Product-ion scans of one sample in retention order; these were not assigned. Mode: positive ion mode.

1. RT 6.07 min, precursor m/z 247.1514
LARGE, above 15% of base peak | 124.0603 120.0543 154.0530 98.0306
SMALL, below 15% | 148.0644 107.0322 153.0431 165.0947 121.0579 70.0313

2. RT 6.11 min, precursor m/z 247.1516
LARGE, above 15% of base peak | 124.0606 148.0642 154.0511 120.0541
SMALL, below 15% | 165.0913 70.0322 172.0913 107.0311 153.0413 189.0982

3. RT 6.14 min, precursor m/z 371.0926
LARGE, above 15% of base peak | 284.9970 299.0505 266.9856 285.9990 268.9675 267.9861 286.9939
SMALL, below 15% | 73.0133 303.0083 281.0374

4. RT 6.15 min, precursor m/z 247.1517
LARGE, above 15% of base peak | 124.0607 148.0631 120.0532 154.0495 107.0330
SMALL, below 15% | 125.0613 98.0294 165.0939 83.0296 103.0239

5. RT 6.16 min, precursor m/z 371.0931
LARGE, above 15% of base peak | 284.9967 299.0496 266.9856 268.9650 73.0136 285.9977 286.9939
SMALL, below 15% | 300.0507 283.0180 303.0088

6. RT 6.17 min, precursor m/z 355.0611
LARGE, above 15% of base peak | 284.9973 268.9659 266.9836 73.0136 285.9973 286.9931
SMALL, below 15% | 303.0067 269.9644 267.9853 250.9517

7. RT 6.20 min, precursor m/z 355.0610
LARGE, above 15% of base peak | 284.9964 266.9864 268.9654 285.9962 73.0137 286.9944
SMALL, below 15% | 269.9659 303.0063 91.0263 267.9857

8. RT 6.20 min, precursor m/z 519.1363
LARGE, above 15% of base peak | 299.0496 167.0336 149.0212 300.0506 281.0380 344.9670
SMALL, below 15% | 301.0478 225.0262 147.0425 283.0199

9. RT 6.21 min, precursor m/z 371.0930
LARGE, above 15% of base peak | 284.9968 266.9851 299.0498 268.9652 73.0137 285.9971 283.0181
SMALL, below 15% | 286.9947 300.0502 281.0375

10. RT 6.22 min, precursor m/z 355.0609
LARGE, above 15% of base peak | 284.9963 268.9662 266.9854 285.9975 73.0141
SMALL, below 15% | 91.0267 269.9677 303.0096 286.9951 270.9650

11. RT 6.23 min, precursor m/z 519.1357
LARGE, above 15% of base peak | 299.0491 167.0341 300.0509 149.0217 281.0386 344.9664 301.0479
SMALL, below 15% | 225.0263 283.0193 239.0792

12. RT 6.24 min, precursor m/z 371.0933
LARGE, above 15% of base peak | 284.9970 266.9851 299.0499 268.9651 73.0137 285.9969 283.0186
SMALL, below 15% | 281.0384 286.9951 167.0339

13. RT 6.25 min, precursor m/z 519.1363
LARGE, above 15% of base peak | 299.0496 167.0331 300.0509 516.3915 281.0397 344.9683 149.0225 225.0255 283.0269
SMALL, below 15% | 168.0355

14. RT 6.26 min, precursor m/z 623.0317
LARGE, above 15% of base peak | 540.0035 623.0312 477.9848 558.0145 393.9633 475.9894 455.9820 415.9653
SMALL, below 15% | 331.9438 413.9707

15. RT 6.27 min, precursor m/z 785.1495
LARGE, above 15% of base peak | 785.1502
SMALL, below 15% | 523.4730 359.0229 194.9839 417.0289 361.0183 223.0486 356.0672 360.0140 184.0524

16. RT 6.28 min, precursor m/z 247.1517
LARGE, above 15% of base peak | 124.0607 148.0625 120.0534 154.0508
SMALL, below 15% | 98.0318 153.0449 125.0631 165.0908 172.0871

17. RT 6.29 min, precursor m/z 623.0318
LARGE, above 15% of base peak | 540.0038 623.0316 477.9855 558.0153 475.9901 393.9642 455.9826 413.9709
SMALL, below 15% | 415.9666 331.9435

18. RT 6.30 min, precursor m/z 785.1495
LARGE, above 15% of base peak | 785.1479
SMALL, below 15% | 523.4749 355.0665 184.0543 361.0207 359.0212 360.0224 783.1670 356.0644 223.0516

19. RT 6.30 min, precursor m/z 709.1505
LARGE, above 15% of base peak | 709.1501
SMALL, below 15% | 537.4854 357.0613 223.0454 538.4903 301.0471 355.0592 341.2581 356.0594 300.0487

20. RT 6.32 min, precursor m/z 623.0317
LARGE, above 15% of base peak | 540.0045 623.0316 477.9848 558.0148 475.9895 393.9634 455.9826
SMALL, below 15% | 413.9710 415.9666 331.9442

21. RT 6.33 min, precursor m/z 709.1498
LARGE, above 15% of base peak | 709.1501
SMALL, below 15% | 355.0609 357.0587 537.4825 223.0457 356.0615 707.1844 299.0495 431.0828 300.0519

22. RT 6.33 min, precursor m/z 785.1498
LARGE, above 15% of base peak | 785.1497
SMALL, below 15% | 523.4655 359.0223 357.0600 417.0274 355.0604 361.0111 194.9826 360.0299 767.1431

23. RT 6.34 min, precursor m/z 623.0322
LARGE, above 15% of base peak | 540.0044 623.0312 477.9850 558.0146 393.9633 475.9893 455.9828 413.9700
SMALL, below 15% | 331.9441 415.9664

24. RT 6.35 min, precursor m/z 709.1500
LARGE, above 15% of base peak | 709.1491
SMALL, below 15% | 357.0600 355.0595 356.0621 299.0518 537.4841 223.0474 707.1813 301.0484 361.0151

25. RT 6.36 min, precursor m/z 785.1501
LARGE, above 15% of base peak | 785.1484
SMALL, below 15% | 523.4697 359.0209 361.0161 194.9853 417.0288 357.0572 356.0603 223.0474 524.4788

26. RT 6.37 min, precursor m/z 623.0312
LARGE, above 15% of base peak | 540.0038 623.0311 477.9856 558.0143 393.9639 475.9883 455.9821 415.9652 413.9704
SMALL, below 15% | 331.9442

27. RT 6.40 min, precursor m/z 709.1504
LARGE, above 15% of base peak | 709.1494
SMALL, below 15% | 357.0575 355.0631 537.4881 356.0602 300.0507 707.1746 223.0466 341.2618 284.9965

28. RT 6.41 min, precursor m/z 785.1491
LARGE, above 15% of base peak | 785.1492 523.4685
SMALL, below 15% | 783.1679 524.4725 184.0556 149.0221 359.0168 194.9817 357.0511

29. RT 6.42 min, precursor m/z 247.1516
LARGE, above 15% of base peak | 124.0607 148.0631 154.0506 120.0541
SMALL, below 15% | 165.0919 107.0333 98.0283 103.0242

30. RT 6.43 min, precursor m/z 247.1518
LARGE, above 15% of base peak | 124.0605 148.0637 120.0528 154.0509
SMALL, below 15% | 107.0321 165.0928 125.0641 153.0424 98.0304

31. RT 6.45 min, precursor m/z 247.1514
LARGE, above 15% of base peak | 124.0608 148.0626 120.0543
SMALL, below 15% | 154.0506 107.0318 165.0925

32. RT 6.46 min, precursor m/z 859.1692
LARGE, above 15% of base peak | 859.1677
SMALL, below 15% | 355.0624 857.1937 223.0504 430.0898 357.0600 359.0188 400.9826 419.9913 491.0430

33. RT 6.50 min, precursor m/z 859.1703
LARGE, above 15% of base peak | 859.1687
SMALL, below 15% | 634.1503 355.0679 633.1445 356.0619 857.2036 299.0472 357.0553 359.0215 635.1529

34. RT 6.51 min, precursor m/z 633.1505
LARGE, above 15% of base peak | 633.1497 357.0588
SMALL, below 15% | 355.0599 356.0605 223.0467 301.0476 299.0495 284.9971 286.9949 225.0379

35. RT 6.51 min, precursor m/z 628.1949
LARGE, above 15% of base peak | 355.0608 223.0469 299.0504 284.9970 356.0614 225.0269 359.0195 357.0590 371.0929
SMALL, below 15% | 281.0388

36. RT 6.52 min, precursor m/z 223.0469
LARGE, above 15% of base peak | 208.9937 207.0139 190.9818
SMALL, below 15% | 209.9938 210.9921 191.9814 169.0135 208.0142 196.9557 214.9685

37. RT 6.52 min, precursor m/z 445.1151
LARGE, above 15% of base peak | 359.0193 149.0215 225.0270 167.0342 341.0085 360.0188 147.0417 342.9904 73.0141 361.0187

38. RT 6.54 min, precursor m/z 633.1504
LARGE, above 15% of base peak | 633.1495 357.0591
SMALL, below 15% | 355.0608 356.0610 223.0468 301.0477 299.0501 286.9947 284.9975 225.0291

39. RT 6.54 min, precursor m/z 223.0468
LARGE, above 15% of base peak | 208.9938 207.0143 190.9816
SMALL, below 15% | 209.9941 169.0131 210.9909 208.0150 191.9825 196.9569 192.9800

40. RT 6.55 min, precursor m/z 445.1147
LARGE, above 15% of base peak | 359.0187 225.0262 149.0213 167.0338 360.0193 341.0075 342.9894 73.0139 361.0178 147.0413

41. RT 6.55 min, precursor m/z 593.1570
LARGE, above 15% of base peak | 355.0607 284.9970 299.0497 239.0792 356.0620 266.9857 167.0341 285.9974 149.0217 357.0587

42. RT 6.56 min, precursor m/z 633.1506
LARGE, above 15% of base peak | 633.1495 357.0591
SMALL, below 15% | 355.0607 356.0615 299.0502 301.0480 223.0470 284.9970 286.9952 225.0300

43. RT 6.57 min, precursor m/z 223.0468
LARGE, above 15% of base peak | 208.9939 190.9813 207.0141
SMALL, below 15% | 209.9943 169.0135 210.9912 191.9828 151.0011 196.9566 208.0146

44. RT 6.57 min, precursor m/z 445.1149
LARGE, above 15% of base peak | 359.0190 167.0340 225.0260 149.0216 360.0199 73.0137 341.0075 342.9890 147.0424 324.9772

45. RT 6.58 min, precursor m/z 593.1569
LARGE, above 15% of base peak | 284.9973 355.0608 299.0502 239.0792 356.0606 266.9846 149.0213 285.9979 167.0333 73.0136

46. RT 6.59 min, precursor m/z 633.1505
LARGE, above 15% of base peak | 633.1501 357.0594
SMALL, below 15% | 355.0611 223.0469 356.0613 299.0502 301.0482 284.9973 286.9946 225.0310

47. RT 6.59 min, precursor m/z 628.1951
LARGE, above 15% of base peak | 355.0609 299.0500 223.0468 284.9973 356.0616 225.0269 359.0195 357.0589 300.0505 371.0925

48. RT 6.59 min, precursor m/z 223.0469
LARGE, above 15% of base peak | 208.9938 207.0142 190.9814
SMALL, below 15% | 209.9944 169.0133 210.9908 196.9560 208.0147 151.0013 191.9823

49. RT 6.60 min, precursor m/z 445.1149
LARGE, above 15% of base peak | 359.0192 225.0262 167.0336 149.0215 360.0197 341.0075 342.9886 147.0417 73.0138 361.0149

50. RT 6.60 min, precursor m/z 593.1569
LARGE, above 15% of base peak | 284.9966 355.0603 299.0494 239.0787 356.0612 167.0336 266.9853 285.9969 73.0137 149.0215

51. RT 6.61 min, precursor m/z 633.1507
LARGE, above 15% of base peak | 633.1499 357.0590
SMALL, below 15% | 223.0468 355.0609 356.0618 301.0479 299.0502 284.9972 286.9953 300.0506

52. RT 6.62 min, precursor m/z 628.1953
LARGE, above 15% of base peak | 355.0609 299.0501 223.0467 284.9972 356.0617 225.0269 359.0195 357.0592 300.0503 266.9854

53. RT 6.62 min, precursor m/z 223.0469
LARGE, above 15% of base peak | 208.9932 207.0140 190.9819
SMALL, below 15% | 169.0146 210.9915 196.9553 73.0131 209.9906 194.9776 170.9961

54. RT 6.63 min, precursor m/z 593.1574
LARGE, above 15% of base peak | 310.3008 355.0610 299.0484 284.9957 239.0800 167.0327 149.0207 327.3250 418.9899 311.3012

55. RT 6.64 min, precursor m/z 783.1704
LARGE, above 15% of base peak | 783.1696
SMALL, below 15% | 355.0612 357.0588 523.4691 356.0608 299.0504 223.0466 360.0187 431.0828 301.0468

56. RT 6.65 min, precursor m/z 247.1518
LARGE, above 15% of base peak | 124.0607 148.0637
SMALL, below 15% | 165.0922 120.0536 154.0509 83.0292 125.0658 107.0322

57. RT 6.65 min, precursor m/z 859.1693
LARGE, above 15% of base peak | 859.1696
SMALL, below 15% | 359.0233 360.0182 361.0167 299.0502 355.0607 416.0316 357.0534 415.0285 223.0476

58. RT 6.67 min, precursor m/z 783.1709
LARGE, above 15% of base peak | 783.1701
SMALL, below 15% | 355.0619 357.0589 223.0467 356.0623 299.0501 523.4711 301.0516 300.0515 361.0193

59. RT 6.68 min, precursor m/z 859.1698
LARGE, above 15% of base peak | 859.1688
SMALL, below 15% | 360.0202 355.0627 361.0188 223.0468 357.0512 415.0320 359.0256 356.0629 299.0510

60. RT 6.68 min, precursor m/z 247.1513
LARGE, above 15% of base peak | 124.0611 148.0633
SMALL, below 15% | 120.0545 154.0493 165.0932 107.0324 125.0640 70.0324

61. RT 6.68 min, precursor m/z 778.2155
LARGE, above 15% of base peak | 355.0605 223.0463 299.0514 356.0616 429.0829 359.0194 357.0596 284.9964 371.0930
SMALL, below 15% | 225.0275

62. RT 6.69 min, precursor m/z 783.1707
LARGE, above 15% of base peak | 783.1700
SMALL, below 15% | 355.0615 357.0590 356.0634 299.0511 223.0472 523.4692 301.0470 225.0276 300.0525

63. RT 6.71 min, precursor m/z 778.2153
LARGE, above 15% of base peak | 355.0609 299.0501 223.0471 356.0623 359.0197 357.0588 429.0819 225.0267 284.9973
SMALL, below 15% | 430.0794

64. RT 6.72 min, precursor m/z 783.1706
LARGE, above 15% of base peak | 783.1699
SMALL, below 15% | 357.0597 355.0623 356.0622 523.4714 781.2039 359.0200 524.4719 299.0506 223.0464

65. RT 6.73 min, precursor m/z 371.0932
LARGE, above 15% of base peak | 284.9969 266.9844 268.9662 299.0504 285.9972 73.0141 286.9971
SMALL, below 15% | 303.0099 267.9832 149.0217

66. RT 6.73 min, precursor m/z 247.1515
LARGE, above 15% of base peak | 124.0611 148.0630 120.0531
SMALL, below 15% | 154.0509 165.0909 107.0316 98.0306

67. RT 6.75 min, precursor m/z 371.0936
LARGE, above 15% of base peak | 284.9976 299.0492 266.9849 268.9662 285.9978 73.0132
SMALL, below 15% | 267.9857 286.9951 283.0188 281.0368

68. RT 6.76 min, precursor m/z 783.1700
LARGE, above 15% of base peak | 783.1702 523.4673 781.1947
SMALL, below 15% | 524.4692 355.0619 299.0452 356.0595 357.0580 299.2422 137.1122

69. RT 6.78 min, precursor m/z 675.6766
LARGE, above 15% of base peak | 338.3318 321.3044 339.3357 303.2926
SMALL, below 15% | 135.0912 322.3077 149.1090 97.0719 83.0549 163.1270

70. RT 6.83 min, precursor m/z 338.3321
LARGE, above 15% of base peak | 135.0923 97.0719 83.0539 95.0556 114.0636 121.0750 338.3313 149.1090 111.0528 107.0575

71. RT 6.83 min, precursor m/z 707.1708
LARGE, above 15% of base peak | 707.1702 357.0587
SMALL, below 15% | 355.0604 356.0611 299.0505 361.0178 223.0468 301.0476 359.0199 300.0505

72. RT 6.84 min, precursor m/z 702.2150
LARGE, above 15% of base peak | 355.0609 299.0500 359.0195 223.0466 356.0619 284.9971 429.0823 371.0924 357.0585 225.0261

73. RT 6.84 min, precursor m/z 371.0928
LARGE, above 15% of base peak | 284.9974 266.9846 299.0501 268.9658 285.9958 73.0142 283.0201
SMALL, below 15% | 303.0071 267.9903 149.0222

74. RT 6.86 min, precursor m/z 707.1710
LARGE, above 15% of base peak | 707.1705 357.0591
SMALL, below 15% | 355.0613 356.0619 299.0506 223.0468 361.0178 301.0479 359.0198 284.9976

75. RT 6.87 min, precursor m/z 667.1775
LARGE, above 15% of base peak | 359.0198 360.0202 341.0081 225.0264 239.0795 355.0610 167.0340 284.9970 361.0180 149.0213

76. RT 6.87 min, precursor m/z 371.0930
LARGE, above 15% of base peak | 284.9972 266.9846 299.0487 268.9642 285.9970 283.0182 286.9963 73.0136
SMALL, below 15% | 281.0378 303.0080

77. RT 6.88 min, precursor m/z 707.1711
LARGE, above 15% of base peak | 707.1704 357.0595
SMALL, below 15% | 355.0612 356.0619 299.0503 223.0469 361.0181 301.0487 284.9971 359.0197

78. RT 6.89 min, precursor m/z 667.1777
LARGE, above 15% of base peak | 359.0197 360.0201 341.0086 225.0263 355.0606 239.0793 429.0823 361.0181 167.0338 284.9972

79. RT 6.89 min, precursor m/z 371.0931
LARGE, above 15% of base peak | 284.9970 299.0504 266.9846 268.9663 285.9972 73.0140 286.9942
SMALL, below 15% | 281.0387 283.0167 267.9852

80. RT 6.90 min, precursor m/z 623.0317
LARGE, above 15% of base peak | 540.0038 623.0315 477.9853 558.0154 475.9889 455.9815 393.9634
SMALL, below 15% | 413.9700 415.9667 331.9428

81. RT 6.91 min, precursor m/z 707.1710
LARGE, above 15% of base peak | 707.1705 357.0590
SMALL, below 15% | 355.0613 356.0615 299.0504 223.0466 361.0181 301.0476 284.9971 359.0197

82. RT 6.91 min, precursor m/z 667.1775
LARGE, above 15% of base peak | 359.0195 360.0201 341.0080 225.0262 355.0606 239.0791 167.0340 284.9969 361.0178 149.0216

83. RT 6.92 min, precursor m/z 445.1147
LARGE, above 15% of base peak | 359.0201 149.0214 167.0336 225.0259 73.0136 360.0202 341.0086 342.9889 147.0422 361.0171

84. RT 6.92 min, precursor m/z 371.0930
LARGE, above 15% of base peak | 284.9975 266.9860 268.9662 299.0513 73.0141 285.9979 281.0387 286.9947 283.0185
SMALL, below 15% | 303.0096

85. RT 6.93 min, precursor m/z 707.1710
LARGE, above 15% of base peak | 707.1703 357.0593
SMALL, below 15% | 355.0609 356.0615 299.0501 361.0178 223.0466 301.0479 284.9971 359.0195

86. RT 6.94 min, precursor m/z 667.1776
LARGE, above 15% of base peak | 359.0198 360.0196 225.0265 341.0082 239.0792 355.0609 284.9971 167.0340 149.0215 361.0177

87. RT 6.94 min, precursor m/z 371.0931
LARGE, above 15% of base peak | 284.9965 266.9850 299.0497 268.9644 285.9974 73.0137 283.0181 281.0379 286.9963 167.0329

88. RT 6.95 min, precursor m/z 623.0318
LARGE, above 15% of base peak | 540.0035 623.0311 477.9856 558.0140 393.9632 475.9893 455.9841
SMALL, below 15% | 415.9666 413.9692 331.9436

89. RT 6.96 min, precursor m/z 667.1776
LARGE, above 15% of base peak | 359.0192 360.0196 225.0266 341.0081 167.0336 239.0795 355.0611 149.0216 284.9969 299.0495

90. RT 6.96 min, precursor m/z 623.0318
LARGE, above 15% of base peak | 540.0042 623.0316 477.9859 558.0148 393.9641 455.9829 475.9906
SMALL, below 15% | 413.9702 415.9666 331.9440

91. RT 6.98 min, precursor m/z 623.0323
LARGE, above 15% of base peak | 540.0043 623.0320 477.9848 558.0144 393.9637 475.9903 455.9832 413.9712 415.9669
SMALL, below 15% | 331.9442

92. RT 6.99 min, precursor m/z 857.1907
LARGE, above 15% of base peak | 857.1904
SMALL, below 15% | 355.0621 357.0580 299.0503 356.0616 223.0473 431.0811 301.0483 361.0198 225.0400

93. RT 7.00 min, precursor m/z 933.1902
LARGE, above 15% of base peak | 933.1896
SMALL, below 15% | 355.0599 357.0397 360.0184 415.0325 299.0504 417.0314 359.0215 356.0586 931.2072

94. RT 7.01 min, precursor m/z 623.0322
LARGE, above 15% of base peak | 540.0040 623.0316 477.9857 558.0151 393.9631 475.9896 455.9834 413.9704
SMALL, below 15% | 415.9661 331.9441

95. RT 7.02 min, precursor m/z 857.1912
LARGE, above 15% of base peak | 857.1907
SMALL, below 15% | 355.0607 357.0605 356.0619 223.0477 299.0507 359.0212 431.0817 430.0815 429.0819

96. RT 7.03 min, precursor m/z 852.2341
LARGE, above 15% of base peak | 355.0615 299.0503 429.0822 223.0472 356.0623 359.0206 357.0603 371.0935 430.0835
SMALL, below 15% | 284.9975

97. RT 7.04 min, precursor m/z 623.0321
LARGE, above 15% of base peak | 540.0042 623.0310 477.9850 558.0140 475.9893 393.9640 455.9824
SMALL, below 15% | 415.9662 413.9712 331.9434

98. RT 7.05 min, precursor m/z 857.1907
LARGE, above 15% of base peak | 857.1905
SMALL, below 15% | 355.0610 357.0581 356.0617 223.0471 299.0518 300.0510 358.0604 431.0810 430.0835

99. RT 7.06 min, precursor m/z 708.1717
LARGE, above 15% of base peak | 708.1730 357.0605
SMALL, below 15% | 358.0594 356.0632 355.0630 299.0505 286.9961 537.4839 361.0148 301.0496

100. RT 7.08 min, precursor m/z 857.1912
LARGE, above 15% of base peak | 857.1906
SMALL, below 15% | 355.0612 855.2213 356.0624 357.0609 431.0772 430.0851 299.0506 359.0208 223.0471

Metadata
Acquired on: impact HD
Study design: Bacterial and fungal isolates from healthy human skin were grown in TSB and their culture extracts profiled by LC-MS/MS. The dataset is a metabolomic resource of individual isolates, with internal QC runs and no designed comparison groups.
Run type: pooled QC
Study: Human Skin Microbiome Isolates
